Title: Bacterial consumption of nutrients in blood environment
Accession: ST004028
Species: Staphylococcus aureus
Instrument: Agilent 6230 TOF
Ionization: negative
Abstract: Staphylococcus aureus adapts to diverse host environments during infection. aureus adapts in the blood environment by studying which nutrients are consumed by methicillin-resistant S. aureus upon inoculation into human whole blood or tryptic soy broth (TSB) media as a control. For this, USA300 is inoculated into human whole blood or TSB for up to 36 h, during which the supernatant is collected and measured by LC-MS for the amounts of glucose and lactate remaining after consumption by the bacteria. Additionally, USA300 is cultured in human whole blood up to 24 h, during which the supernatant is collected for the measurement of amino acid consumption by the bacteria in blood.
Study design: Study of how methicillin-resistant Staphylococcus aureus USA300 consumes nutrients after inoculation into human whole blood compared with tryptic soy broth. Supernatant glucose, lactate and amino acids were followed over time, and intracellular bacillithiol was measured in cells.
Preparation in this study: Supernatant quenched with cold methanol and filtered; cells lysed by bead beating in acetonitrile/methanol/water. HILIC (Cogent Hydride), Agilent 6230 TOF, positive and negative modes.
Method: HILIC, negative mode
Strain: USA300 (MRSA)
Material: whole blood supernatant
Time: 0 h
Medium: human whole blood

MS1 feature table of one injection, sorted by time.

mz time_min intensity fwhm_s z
194.911 0.81 8.9e3 7 -
248.033 0.81 8.5e3 12 -
316.041 0.81 8.2e3 13 -
483.004 0.81 6.3e3 8 -
546.192 0.81 6.2e3 8 -
201.806 0.82 3.0e4 10 -
499.001 0.82 2.7e4 10 1
341.033 0.82 2.6e4 12 -
348.955 0.82 1.8e4 13 -
489.843 0.82 1.6e4 7 -
481.993 0.82 1.4e4 8 -
722.264 0.82 1.0e4 10 -
238.996 0.82 1.0e4 7 -
260.939 0.82 9.7e3 9 -
534.175 0.82 9.5e3 10 -
312.837 0.82 9.4e3 11 -
716.278 0.82 8.9e3 9 -
182.836 0.82 8.8e3 7 -
491.841 0.82 8.8e3 6 -
487.845 0.82 8.4e3 7 -
420.072 0.82 6.5e3 10 -
245.757 0.84 2.9e4 5 -
285.706 0.84 2.9e4 11 -
378.031 0.84 2.6e4 11 1
181.840 0.84 2.5e4 9 -
473.001 0.84 2.3e4 9 -
394.045 0.84 1.7e4 11 -
433.062 0.84 1.5e4 11 -
423.000 0.84 1.5e4 11 -
216.790 0.84 1.4e4 10 -
700.281 0.84 1.3e4 11 1
305.678 0.84 1.3e4 10 -
331.653 0.84 1.2e4 6 -
329.656 0.84 1.1e4 6 -
483.993 0.84 9.8e3 9 -
192.912 0.84 9.7e3 6 -
289.701 0.84 9.7e3 8 -
484.080 0.84 9.4e3 9 -
200.813 0.84 9.1e3 11 -
514.899 0.84 8.0e3 6 -
299.684 0.84 6.4e3 4 -
287.703 0.86 2.6e4 10 -
364.964 0.86 2.5e4 16 -
218.788 0.86 2.3e4 10 -
301.681 0.86 2.0e4 15 -
349.999 0.86 1.6e4 10 -
401.012 0.86 1.4e4 8 -
283.708 0.86 1.3e4 11 -
294.686 0.86 1.0e4 5 -
633.323 0.86 9.8e3 13 1
296.685 0.86 9.2e3 5 -
434.081 0.86 7.0e3 9 -
529.167 0.87 3.7e4 13 1
143.911 0.87 2.9e4 14 -
440.014 0.87 2.1e4 7 -
346.973 0.87 1.9e4 13 -
448.106 0.87 1.5e4 13 -
476.139 0.87 1.2e4 13 -
198.814 0.87 9.1e3 11 -
555.163 0.87 8.8e3 10 -
557.183 0.87 8.0e3 9 -
500.909 0.87 7.4e3 4 -
738.257 0.87 7.1e3 9 -
547.179 0.89 1.8e4 12 -
302.920 0.89 9.2e3 14 -
304.915 0.89 6.7e3 7 -
288.915 0.91 3.1e4 12 -
290.912 0.91 2.9e4 11 -
141.914 0.91 2.8e4 14 -
444.114 0.91 2.5e4 12 -
384.065 0.91 2.0e4 9 -
382.068 0.91 2.0e4 9 -
511.259 0.91 1.4e4 13 -
273.994 0.91 1.1e4 4 -
257.815 0.91 7.9e3 4 -
539.256 0.92 2.2e4 6 1
92.927 0.92 2.0e4 12 -
269.973 0.92 1.3e4 8 -
94.924 0.92 1.2e4 8 -
800.244 0.92 1.2e4 16 -
925.291 0.92 7.6e3 15 -
116.954 0.92 6.6e3 7 -
781.487 0.94 2.9e4 4 -
783.504 0.96 3.3e4 5 -
727.441 0.96 2.4e4 4 -
589.441 0.97 4.1e4 11 -
549.444 0.97 4.0e4 9 -
669.379 0.97 3.8e4 8 1
482.317 0.97 3.7e4 6 -
528.343 0.97 3.5e4 7 -
207.810 0.97 3.4e4 4 -
697.394 0.97 2.9e4 9 -
211.800 0.97 2.5e4 4 -
448.346 0.97 2.5e4 8 -
699.402 0.97 2.4e4 7 -
128.947 0.97 2.1e4 7 -
667.384 0.97 1.9e4 6 -
695.391 0.97 1.8e4 7 -
651.403 0.99 4.2e4 10 1
635.375 0.99 4.1e4 10 -
565.437 0.99 4.0e4 7 -
479.327 0.99 3.9e4 7 -
238.884 0.99 3.9e4 9 -
170.941 0.99 3.8e4 10 -
447.193 0.99 3.7e4 6 -
198.961 0.99 3.5e4 9 -
547.424 0.99 3.5e4 9 -
513.258 0.99 3.3e4 5 -
613.330 0.99 3.3e4 7 -
487.207 0.99 3.3e4 6 -
439.339 0.99 3.2e4 9 -
257.731 0.99 3.2e4 10 -
691.407 0.99 3.1e4 9 -
563.420 0.99 3.1e4 9 -
459.321 0.99 3.0e4 9 -
625.361 0.99 2.9e4 9 -
212.928 0.99 2.8e4 5 -
259.729 0.99 2.8e4 11 -
643.365 0.99 2.8e4 8 -
241.977 0.99 2.7e4 6 -
578.482 0.99 2.7e4 11 -
523.425 0.99 2.7e4 8 -
551.457 0.99 2.6e4 10 -
500.315 0.99 2.4e4 8 -
561.407 0.99 2.4e4 8 -
236.888 0.99 2.3e4 4 -
240.882 0.99 2.2e4 6 -
612.436 0.99 2.2e4 10 -
687.384 0.99 2.1e4 7 -
534.279 0.99 2.0e4 7 -
628.357 0.99 1.8e4 8 -
663.396 0.99 1.8e4 6 -
201.998 0.99 1.7e4 4 -
665.386 0.99 1.5e4 5 -
235.987 0.99 1.5e4 5 -
270.736 0.99 1.5e4 5 -
582.315 0.99 1.4e4 4 -
690.401 0.99 1.4e4 5 -
171.007 0.99 1.3e4 6 -
581.322 1.01 3.7e4 7 -
200.959 1.01 3.6e4 7 -
243.909 1.01 3.5e4 7 -
241.910 1.01 3.3e4 5 -
419.166 1.01 2.9e4 7 -
579.311 1.01 2.8e4 7 -
303.679 1.01 2.4e4 15 -
283.923 1.01 2.4e4 5 -
208.786 1.01 2.3e4 10 -
417.166 1.01 2.1e4 4 -
182.821 1.01 2.1e4 8 -
554.374 1.01 1.9e4 6 -
252.734 1.01 1.9e4 7 -
194.991 1.01 1.6e4 11 -
258.874 1.01 1.6e4 5 -
609.444 1.02 3.6e4 9 -
204.789 1.02 3.1e4 11 -
609.338 1.02 2.8e4 9 -
250.737 1.02 2.7e4 9 -
685.379 1.02 1.3e4 6 -
627.355 1.04 4.0e4 8 -
689.397 1.04 3.2e4 8 -
226.760 1.04 2.1e4 21 -
570.296 1.04 1.9e4 6 -
605.349 1.06 3.9e4 8 -
495.395 1.06 3.8e4 9 -
497.318 1.06 3.7e4 8 -
562.281 1.06 3.1e4 6 -
429.265 1.06 3.0e4 7 -
545.408 1.06 2.9e4 9 -
437.326 1.06 2.9e4 8 -
587.428 1.06 2.8e4 9 -
585.417 1.06 2.8e4 9 -
466.357 1.06 2.8e4 9 -
391.279 1.06 2.6e4 8 -
583.402 1.06 2.5e4 8 -
469.326 1.06 2.4e4 7 -
542.267 1.06 2.4e4 7 -
423.325 1.06 2.3e4 6 -
425.238 1.06 2.3e4 8 -
571.429 1.06 2.3e4 5 -
272.999 1.06 2.2e4 9 -
421.170 1.06 2.1e4 8 -
248.040 1.06 2.0e4 10 -
403.139 1.06 1.6e4 7 -
215.780 1.06 1.6e4 12 -
337.234 1.07 4.2e4 9 -
159.100 1.07 4.0e4 7 -
351.144 1.07 3.6e4 5 -
393.140 1.07 3.5e4 6 -
349.064 1.07 3.5e4 6 -
353.145 1.07 3.4e4 4 -
194.933 1.07 3.0e4 10 -
151.038 1.07 2.9e4 6 -
189.071 1.07 2.8e4 7 -
185.037 1.07 2.8e4 5 -
579.490 1.07 2.7e4 10 -
213.784 1.07 2.1e4 13 -
353.221 1.07 2.0e4 7 -
349.144 1.07 1.8e4 5 -
284.046 1.07 1.7e4 8 -
